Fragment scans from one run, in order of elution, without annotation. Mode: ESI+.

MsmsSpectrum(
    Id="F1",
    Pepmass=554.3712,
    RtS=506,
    data=[
    (554.3714, 999),
    (551.6306, 114),
    (552.6378, 29),
    (123.0418, 25),
    (311.2928, 23)
]
)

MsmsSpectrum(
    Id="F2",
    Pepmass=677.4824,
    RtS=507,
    data=[
    (677.4794, 999),
    (675.4033, 54)
]
)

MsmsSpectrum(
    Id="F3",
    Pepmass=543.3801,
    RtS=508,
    data=[
    (331.2071, 999),
    (447.2940, 999),
    (389.2448, 655),
    (313.1971, 609),
    (175.1324, 562),
    (505.3346, 558),
    (448.2938, 470),
    (117.0921, 378)
]
)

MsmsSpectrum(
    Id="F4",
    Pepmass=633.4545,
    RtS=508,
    data=[
    (633.4551, 999),
    (353.2701, 63),
    (465.8799, 56),
    (331.2256, 39),
    (235.1342, 38),
    (519.2649, 37)
]
)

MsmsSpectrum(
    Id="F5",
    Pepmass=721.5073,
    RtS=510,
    data=[
    (721.5070, 999),
    (519.2590, 47)
]
)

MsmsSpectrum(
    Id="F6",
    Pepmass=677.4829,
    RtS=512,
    data=[
    (677.4796, 999),
    (345.2384, 24),
    (674.3871, 22)
]
)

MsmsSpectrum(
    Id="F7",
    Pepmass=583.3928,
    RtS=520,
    data=[
    (583.3914, 999),
    (558.0151, 23),
    (581.3338, 21),
    (311.2796, 19),
    (80.9485, 18)
]
)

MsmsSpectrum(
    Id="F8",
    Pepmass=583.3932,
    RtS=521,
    data=[
    (583.3939, 999),
    (558.0181, 40),
    (581.3670, 21),
    (295.1544, 20)
]
)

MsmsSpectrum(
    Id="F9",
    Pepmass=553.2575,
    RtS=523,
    data=[
    (553.2589, 999),
    (550.6311, 415),
    (551.6307, 139),
    (471.3709, 61),
    (419.1802, 47),
    (551.3240, 35),
    (298.3441, 33),
    (550.5690, 28),
    (138.9071, 26),
    (119.0861, 25)
]
)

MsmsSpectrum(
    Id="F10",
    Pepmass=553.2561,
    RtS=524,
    data=[
    (553.2584, 999),
    (550.6277, 684),
    (551.6317, 355),
    (471.3686, 124),
    (361.2279, 72),
    (277.1436, 46),
    (198.8631, 45),
    (472.3728, 45),
    (551.3484, 45),
    (550.4650, 43)
]
)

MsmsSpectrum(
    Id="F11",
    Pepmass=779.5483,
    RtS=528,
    data=[
    (779.5504, 999),
    (256.8225, 72),
    (345.2417, 58),
    (339.1473, 45),
    (312.7831, 44)
]
)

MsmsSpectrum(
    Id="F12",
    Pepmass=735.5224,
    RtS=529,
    data=[
    (735.5252, 999),
    (123.0816, 46),
    (345.2429, 43)
]
)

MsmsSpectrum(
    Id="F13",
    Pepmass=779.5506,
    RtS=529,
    data=[
    (779.5505, 999),
    (283.1157, 40)
]
)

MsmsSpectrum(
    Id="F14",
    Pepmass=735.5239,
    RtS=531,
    data=[
    (735.5231, 999),
    (735.3820, 39)
]
)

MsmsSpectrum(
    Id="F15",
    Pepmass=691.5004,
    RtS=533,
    data=[
    (691.4970, 999),
    (295.1486, 50),
    (513.2961, 45),
    (198.8651, 44),
    (271.1169, 41),
    (301.2086, 36),
    (295.2033, 35)
]
)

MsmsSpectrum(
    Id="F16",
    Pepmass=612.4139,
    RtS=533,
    data=[
    (612.4127, 999),
    (283.2634, 118),
    (609.3400, 84),
    (123.0415, 75),
    (610.5901, 44),
    (610.3473, 41),
    (209.0750, 34),
    (255.2328, 34),
    (255.1235, 30),
    (197.0766, 26),
    (365.1614, 26),
    (109.1029, 25),
    (137.0555, 23)
]
)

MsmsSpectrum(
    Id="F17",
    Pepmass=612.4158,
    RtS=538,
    data=[
    (612.4136, 999),
    (283.2650, 87),
    (609.3448, 81),
    (255.2354, 56),
    (610.3445, 39),
    (610.5791, 35),
    (251.0898, 28),
    (195.1019, 23),
    (123.0427, 22),
    (179.0618, 22),
    (267.1250, 22),
    (610.2960, 21),
    (196.8675, 20),
    (165.0550, 20),
    (421.2498, 20),
    (609.4226, 20),
    (209.0773, 19)
]
)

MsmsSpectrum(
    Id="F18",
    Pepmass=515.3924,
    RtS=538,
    data=[
    (515.3931, 999),
    (513.3554, 108),
    (399.2794, 29),
    (256.2614, 26),
    (271.1175, 25),
    (283.2686, 21),
    (451.3552, 18),
    (257.2474, 17)
]
)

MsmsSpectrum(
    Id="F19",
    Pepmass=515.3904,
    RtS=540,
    data=[
    (515.3918, 999),
    (513.3472, 103),
    (256.2580, 56),
    (137.0578, 50),
    (283.2681, 42),
    (512.5215, 39),
    (281.0517, 29),
    (456.3387, 27)
]
)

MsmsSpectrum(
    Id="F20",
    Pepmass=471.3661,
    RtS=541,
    data=[
    (471.3660, 999),
    (415.3534, 79),
    (301.1523, 61),
    (281.0988, 56),
    (121.1032, 54),
    (255.1235, 54)
]
)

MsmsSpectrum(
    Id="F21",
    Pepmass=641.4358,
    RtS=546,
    data=[
    (641.4339, 999),
    (283.2616, 100),
    (311.2945, 77),
    (607.3921, 36),
    (638.6229, 31),
    (381.1827, 25),
    (219.0716, 24),
    (639.6179, 24)
]
)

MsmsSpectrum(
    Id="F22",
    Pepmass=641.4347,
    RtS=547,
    data=[
    (641.4353, 999),
    (284.2663, 48),
    (311.2925, 43),
    (283.2618, 39),
    (638.6118, 26),
    (209.0773, 21),
    (121.0154, 19),
    (281.1327, 18),
    (639.3865, 18),
    (223.0944, 17),
    (639.6276, 16),
    (312.3026, 15),
    (339.1359, 15)
]
)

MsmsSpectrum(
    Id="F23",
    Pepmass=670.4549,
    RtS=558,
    data=[
    (670.4568, 999),
    (283.2651, 99),
    (311.2949, 60),
    (197.0798, 48),
    (357.1704, 45),
    (140.0645, 40),
    (182.0861, 40)
]
)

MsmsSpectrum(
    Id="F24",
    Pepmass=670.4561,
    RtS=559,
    data=[
    (670.4573, 999),
    (181.0845, 31),
    (311.2919, 31),
    (667.4321, 28),
    (179.0702, 26),
    (385.2322, 25),
    (283.2685, 24)
]
)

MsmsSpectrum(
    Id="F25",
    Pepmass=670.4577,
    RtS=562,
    data=[
    (670.4561, 999),
    (311.2945, 30),
    (123.0426, 25),
    (80.9485, 24),
    (300.8141, 16),
    (184.8853, 16),
    (177.0912, 15),
    (312.2994, 15)
]
)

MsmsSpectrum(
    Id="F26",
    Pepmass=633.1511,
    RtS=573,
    data=[
    (633.1509, 999),
    (357.0688, 76),
    (223.0630, 72),
    (356.0721, 49),
    (225.0634, 47),
    (355.0694, 46),
    (299.0602, 35),
    (224.0624, 31),
    (361.0323, 27),
    (269.0006, 26),
    (285.0109, 26),
    (358.0666, 26),
    (266.9982, 25),
    (287.0133, 23),
    (301.0578, 23),
    (282.0523, 20),
    (360.0307, 20),
    (281.0527, 19),
    (373.0996, 19),
    (123.0415, 15),
    (343.0161, 15),
    (371.1030, 15)
]
)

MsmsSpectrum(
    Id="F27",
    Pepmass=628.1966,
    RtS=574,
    data=[
    (355.0710, 999),
    (223.0633, 439),
    (299.0620, 326),
    (356.0717, 315),
    (285.0090, 265),
    (225.0426, 203),
    (281.0512, 192),
    (371.1024, 184),
    (267.0001, 155),
    (359.0281, 150),
    (357.0673, 148),
    (341.0171, 116),
    (429.0876, 113),
    (224.0651, 111),
    (372.1021, 83),
    (300.0622, 69),
    (149.0440, 66),
    (360.0247, 64),
    (301.0587, 63),
    (73.0482, 63),
    (286.0113, 59),
    (207.0314, 57)
]
)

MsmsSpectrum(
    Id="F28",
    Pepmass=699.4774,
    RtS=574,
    data=[
    (699.4758, 999),
    (384.3266, 175),
    (665.5956, 79),
    (401.3521, 69),
    (385.3293, 42),
    (369.1919, 26),
    (137.0560, 25),
    (311.2946, 24),
    (402.3576, 22),
    (284.8136, 22),
    (237.1065, 20),
    (666.6012, 19)
]
)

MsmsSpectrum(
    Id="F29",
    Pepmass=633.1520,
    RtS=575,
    data=[
    (633.1498, 999),
    (357.0684, 123),
    (355.0710, 58),
    (223.0630, 48),
    (356.0695, 47),
    (287.0060, 46),
    (299.0615, 41),
    (301.0590, 41),
    (281.0526, 32),
    (224.0648, 28),
    (285.0098, 26),
    (361.0266, 25),
    (207.0324, 25),
    (80.9484, 22),
    (225.0595, 22),
    (73.0488, 20),
    (167.0550, 20),
    (300.0641, 19),
    (358.0681, 18),
    (283.0573, 18),
    (268.0015, 17),
    (288.0099, 17)
]
)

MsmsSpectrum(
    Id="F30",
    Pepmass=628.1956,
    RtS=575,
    data=[
    (355.0700, 999),
    (223.0642, 518),
    (299.0627, 378),
    (285.0114, 337),
    (356.0693, 288),
    (357.0671, 265),
    (267.0009, 233),
    (281.0505, 214),
    (225.0443, 212),
    (359.0290, 174),
    (371.1032, 158),
    (341.0176, 107),
    (149.0440, 95),
    (429.0874, 93),
    (73.0483, 91),
    (207.0308, 90),
    (625.0368, 86),
    (300.0608, 80),
    (282.0517, 74),
    (372.0950, 74),
    (123.0427, 69),
    (301.0594, 69)
]
)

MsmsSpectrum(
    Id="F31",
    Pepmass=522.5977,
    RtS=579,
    data=[
    (522.5955, 999),
    (175.1480, 42)
]
)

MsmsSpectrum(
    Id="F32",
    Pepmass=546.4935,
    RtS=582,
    data=[
    (546.4896, 999),
    (528.4841, 202),
    (544.4398, 153),
    (493.9958, 151)
]
)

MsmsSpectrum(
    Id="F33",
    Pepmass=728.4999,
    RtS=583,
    data=[
    (728.4999, 999),
    (727.4877, 48),
    (727.3209, 45)
]
)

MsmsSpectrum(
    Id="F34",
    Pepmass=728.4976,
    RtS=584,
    data=[
    (728.4958, 999),
    (685.4290, 33),
    (137.0573, 32),
    (335.1491, 28),
    (198.8642, 27),
    (80.9468, 25),
    (184.8862, 25)
]
)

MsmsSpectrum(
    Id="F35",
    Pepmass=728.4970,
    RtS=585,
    data=[
    (728.4952, 999),
    (123.0427, 47),
    (237.1161, 41),
    (284.8098, 35),
    (242.8425, 30),
    (685.4329, 29),
    (138.0571, 28)
]
)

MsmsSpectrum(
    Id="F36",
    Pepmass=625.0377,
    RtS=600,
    data=[
    (622.0291, 999),
    (623.0320, 175),
    (540.0062, 120),
    (477.9906, 46)
]
)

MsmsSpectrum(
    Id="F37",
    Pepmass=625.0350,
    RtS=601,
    data=[
    (622.0295, 999),
    (623.0325, 183),
    (540.0063, 116),
    (477.9897, 46)
]
)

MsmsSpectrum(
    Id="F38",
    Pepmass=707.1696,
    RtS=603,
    data=[
    (707.1694, 999),
    (357.0695, 57),
    (356.0717, 53),
    (299.0632, 46),
    (223.0639, 43),
    (355.0746, 41),
    (361.0258, 34),
    (373.0956, 32),
    (358.0672, 32),
    (123.0424, 30),
    (301.0599, 28),
    (281.0476, 28),
    (224.0635, 27),
    (371.1065, 26),
    (283.0524, 24),
    (360.0359, 23),
    (431.0890, 22),
    (446.7199, 22),
    (359.0256, 21),
    (341.0166, 19),
    (285.0077, 19),
    (225.0624, 17)
]
)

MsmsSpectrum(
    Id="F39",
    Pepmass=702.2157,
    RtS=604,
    data=[
    (355.0701, 999),
    (223.0643, 421),
    (299.0620, 381),
    (356.0704, 349),
    (359.0285, 288),
    (429.0876, 260),
    (341.0184, 242),
    (371.1024, 227),
    (357.0681, 197),
    (285.0108, 187),
    (281.0529, 178),
    (267.0003, 142),
    (297.0827, 127),
    (224.0640, 113),
    (225.0441, 112),
    (430.0876, 108),
    (372.1019, 105),
    (360.0293, 100),
    (373.0959, 75),
    (149.0454, 72),
    (282.0513, 63),
    (431.0913, 62)
]
)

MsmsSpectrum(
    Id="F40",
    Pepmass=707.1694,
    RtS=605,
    data=[
    (707.1695, 999),
    (357.0675, 101),
    (355.0693, 70),
    (223.0636, 53),
    (356.0714, 46),
    (299.0594, 36),
    (301.0601, 35),
    (359.0327, 31),
    (361.0273, 29),
    (285.0118, 27),
    (358.0655, 23),
    (281.0502, 23),
    (343.0169, 22),
    (431.0925, 20),
    (283.0491, 18),
    (287.0098, 17),
    (371.0985, 16),
    (282.0527, 15),
    (224.0642, 14),
    (373.0948, 14),
    (300.0619, 13),
    (225.0435, 13)
]
)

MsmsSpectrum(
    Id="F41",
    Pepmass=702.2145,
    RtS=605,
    data=[
    (355.0698, 999),
    (359.0290, 369),
    (299.0629, 361),
    (223.0638, 350),
    (356.0706, 317),
    (429.0886, 270),
    (281.0518, 217),
    (357.0691, 213),
    (285.0105, 211),
    (341.0180, 207),
    (371.1015, 169),
    (225.0444, 164),
    (360.0297, 120),
    (297.0824, 118),
    (224.0649, 116),
    (430.0840, 110),
    (266.9989, 106),
    (73.0474, 99),
    (342.0213, 96),
    (372.1028, 96),
    (300.0632, 90),
    (149.0447, 88)
]
)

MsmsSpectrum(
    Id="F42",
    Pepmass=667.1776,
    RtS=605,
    data=[
    (359.0286, 999),
    (341.0177, 820),
    (239.0947, 457),
    (149.0440, 433),
    (355.0665, 379),
    (360.0294, 355),
    (225.0426, 353),
    (429.0905, 348),
    (221.0847, 307),
    (311.2993, 304),
    (285.0072, 282),
    (361.0273, 276),
    (342.0188, 269),
    (430.0873, 237),
    (343.0118, 230),
    (167.0566, 209),
    (266.9989, 195),
    (356.0690, 193),
    (431.0916, 166),
    (73.0459, 164),
    (147.0662, 164),
    (207.0354, 150)
]
)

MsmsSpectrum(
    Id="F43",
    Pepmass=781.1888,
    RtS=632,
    data=[
    (781.1879, 999),
    (357.0695, 103),
    (355.0702, 102),
    (356.0706, 62),
    (359.0308, 52),
    (223.0663, 51),
    (299.0635, 49),
    (358.0707, 39),
    (300.0635, 34),
    (361.0244, 33),
    (287.0089, 32),
    (285.0093, 28),
    (431.0891, 27),
    (225.0442, 26),
    (301.0623, 25),
    (373.0963, 25),
    (360.0304, 23),
    (371.1006, 21),
    (341.0161, 20),
    (281.0527, 20),
    (283.0447, 20),
    (224.0672, 19)
]
)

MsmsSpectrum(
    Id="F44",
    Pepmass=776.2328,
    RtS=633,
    data=[
    (355.0696, 999),
    (223.0637, 375),
    (371.1000, 358),
    (356.0703, 307),
    (299.0615, 293),
    (359.0267, 278),
    (357.0674, 238),
    (285.0116, 202),
    (429.0890, 196),
    (341.0181, 190),
    (445.1182, 174),
    (281.0514, 155),
    (430.0887, 138),
    (225.0441, 127),
    (372.1004, 110),
    (361.0267, 99),
    (360.0285, 89),
    (373.0955, 86),
    (266.9975, 84),
    (149.0447, 84),
    (300.0607, 83),
    (342.0202, 78)
]
)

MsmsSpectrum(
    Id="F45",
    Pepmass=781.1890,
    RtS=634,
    data=[
    (781.1866, 999),
    (355.0721, 98),
    (357.0670, 87),
    (356.0689, 61),
    (299.0634, 48),
    (223.0651, 37),
    (371.1017, 34),
    (285.0078, 32),
    (266.9998, 29),
    (373.0978, 28),
    (343.0138, 27),
    (359.0280, 27),
    (301.0596, 26),
    (286.0123, 23),
    (341.0155, 22),
    (281.0522, 22),
    (431.0904, 22),
    (358.0706, 21),
    (360.0310, 21),
    (361.0300, 21),
    (225.0444, 20),
    (300.0684, 19)
]
)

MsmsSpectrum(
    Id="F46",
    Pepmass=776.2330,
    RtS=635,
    data=[
    (355.0705, 999),
    (356.0688, 418),
    (299.0635, 398),
    (359.0275, 367),
    (281.0508, 250),
    (223.0642, 235),
    (429.0894, 218),
    (357.0706, 217),
    (371.0999, 195),
    (285.0100, 153),
    (300.0652, 143),
    (341.0153, 116),
    (445.1177, 114),
    (297.0817, 113),
    (360.0312, 97),
    (207.0325, 94),
    (225.0441, 93),
    (430.0876, 87),
    (372.0983, 85),
    (167.0590, 81),
    (267.0013, 79),
    (431.0910, 74)
]
)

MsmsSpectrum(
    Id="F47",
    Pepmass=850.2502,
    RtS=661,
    data=[
    (355.0707, 999),
    (371.1023, 405),
    (356.0724, 322),
    (299.0639, 291),
    (223.0644, 268),
    (429.0889, 253),
    (359.0283, 235),
    (281.0506, 186),
    (357.0702, 143),
    (285.0103, 137),
    (267.0000, 114),
    (372.1003, 113),
    (430.0906, 106),
    (297.0844, 104),
    (341.0196, 99),
    (445.1194, 96),
    (225.0450, 90),
    (373.1005, 77),
    (300.0617, 76),
    (360.0273, 71),
    (446.1209, 65),
    (207.0352, 60)
]
)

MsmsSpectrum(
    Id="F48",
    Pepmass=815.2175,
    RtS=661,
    data=[
    (355.0709, 999),
    (239.0949, 363),
    (299.0622, 347),
    (356.0710, 336),
    (281.0524, 246),
    (221.0842, 227),
    (359.0286, 225),
    (285.0111, 224),
    (357.0659, 190),
    (266.9986, 134),
    (225.0424, 134),
    (415.0364, 132),
    (147.0656, 129),
    (300.0645, 108),
    (240.0950, 103),
    (149.0454, 99),
    (360.0295, 91),
    (301.0569, 84),
    (344.9780, 84),
    (282.0573, 83),
    (341.0152, 73),
    (123.0408, 70)
]
)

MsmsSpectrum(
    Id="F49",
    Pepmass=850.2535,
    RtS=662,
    data=[
    (355.0698, 999),
    (371.1031, 368),
    (356.0694, 345),
    (223.0648, 319),
    (299.0627, 286),
    (285.0106, 256),
    (359.0289, 205),
    (357.0682, 188),
    (429.0861, 157),
    (430.0879, 147),
    (372.1006, 136),
    (281.0508, 135),
    (445.1190, 132),
    (341.0193, 115),
    (300.0663, 114),
    (373.1011, 107),
    (225.0412, 90),
    (267.0001, 85),
    (297.0832, 80),
    (298.0828, 64),
    (167.0570, 63),
    (342.0152, 60)
]
)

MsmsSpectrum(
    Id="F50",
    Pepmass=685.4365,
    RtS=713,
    data=[
    (685.4357, 999)
]
)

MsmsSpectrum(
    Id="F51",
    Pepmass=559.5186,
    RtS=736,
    data=[
    (559.5173, 999),
    (123.0422, 78),
    (197.0762, 48),
    (557.4403, 47),
    (255.1187, 46),
    (209.0791, 45),
    (557.3016, 45),
    (195.0980, 42),
    (193.0839, 42),
    (181.0848, 41),
    (137.0597, 39),
    (90.9786, 37),
    (107.9702, 36),
    (223.0958, 34),
    (251.0867, 33),
    (179.0663, 33),
    (183.0608, 33),
    (147.0016, 32),
    (557.4987, 31),
    (557.3576, 30),
    (163.0728, 29),
    (371.1875, 27)
]
)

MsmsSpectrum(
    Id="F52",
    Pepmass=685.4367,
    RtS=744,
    data=[
    (685.4396, 999),
    (123.0423, 131),
    (209.0777, 78),
    (197.0791, 74),
    (181.0831, 69),
    (137.0579, 67),
    (211.0949, 48),
    (683.3253, 46),
    (255.1236, 44),
    (183.0614, 42),
    (323.1452, 42),
    (283.1158, 41),
    (683.4404, 41),
    (325.1609, 40),
    (381.1843, 40),
    (329.1615, 39),
    (353.1682, 37),
    (683.6130, 33),
    (295.1520, 32),
    (267.1227, 32),
    (121.0627, 32),
    (227.0363, 31)
]
)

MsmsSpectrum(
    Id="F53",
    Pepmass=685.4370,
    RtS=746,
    data=[
    (685.4356, 999),
    (197.0775, 76),
    (255.1180, 69),
    (267.1219, 67),
    (237.1107, 65),
    (123.0405, 62),
    (239.0885, 61),
    (195.1016, 57),
    (311.1423, 54),
    (683.3467, 50),
    (325.1641, 40),
    (683.4186, 39),
    (181.0826, 37),
    (351.1398, 37),
    (683.6420, 36),
    (137.0579, 36),
    (179.0668, 35),
    (184.8877, 35),
    (329.1505, 35),
    (251.1239, 35),
    (183.0639, 35),
    (211.0911, 33)
]
)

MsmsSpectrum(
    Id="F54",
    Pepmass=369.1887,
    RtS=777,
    data=[
    (181.0833, 999),
    (223.0932, 917),
    (123.0404, 733),
    (237.1133, 682),
    (367.1743, 582),
    (367.2048, 556),
    (369.1898, 545),
    (209.0809, 505),
    (255.1198, 494),
    (183.0621, 457),
    (138.0660, 438),
    (367.1413, 402),
    (239.0881, 324),
    (163.0727, 321),
    (197.0770, 310),
    (307.1518, 302),
    (295.1553, 291),
    (67.0553, 287),
    (121.0625, 284)
]
)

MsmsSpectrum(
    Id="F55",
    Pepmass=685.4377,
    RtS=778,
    data=[
    (685.4360, 999),
    (123.0438, 113),
    (209.0777, 88),
    (226.9484, 81),
    (239.0853, 77),
    (223.0937, 77),
    (181.0806, 71),
    (251.1222, 68),
    (309.1334, 65),
    (379.1809, 56),
    (683.3849, 52),
    (163.0735, 51),
    (211.0973, 50),
    (329.1534, 49),
    (253.1403, 45),
    (309.1610, 44),
    (165.0520, 43),
    (295.1558, 42),
    (281.1362, 41),
    (367.1743, 41),
    (179.0682, 40),
    (177.0878, 40)
]
)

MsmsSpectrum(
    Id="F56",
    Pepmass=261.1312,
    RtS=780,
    data=[
    (261.1316, 999),
    (189.0884, 42),
    (259.1137, 40),
    (161.0969, 36),
    (90.9790, 29)
]
)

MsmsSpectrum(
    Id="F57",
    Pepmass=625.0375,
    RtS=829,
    data=[
    (622.0287, 999),
    (623.0316, 170),
    (540.0066, 105)
]
)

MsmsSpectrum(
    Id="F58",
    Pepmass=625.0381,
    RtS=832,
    data=[
    (622.0287, 999),
    (623.0318, 179),
    (540.0067, 113),
    (477.9902, 42)
]
)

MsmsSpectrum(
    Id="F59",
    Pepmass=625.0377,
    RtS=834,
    data=[
    (622.0289, 999),
    (623.0312, 179),
    (540.0059, 115),
    (477.9891, 41)
]
)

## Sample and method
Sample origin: Homo sapiens
Mass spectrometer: maXis
Preparation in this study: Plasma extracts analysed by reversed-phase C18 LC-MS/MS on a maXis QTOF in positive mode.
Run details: method: C18 reversed phase, positive mode, maXis QTOF; material: blood plasma
Project: ONR - Human-Plasma - QTOF
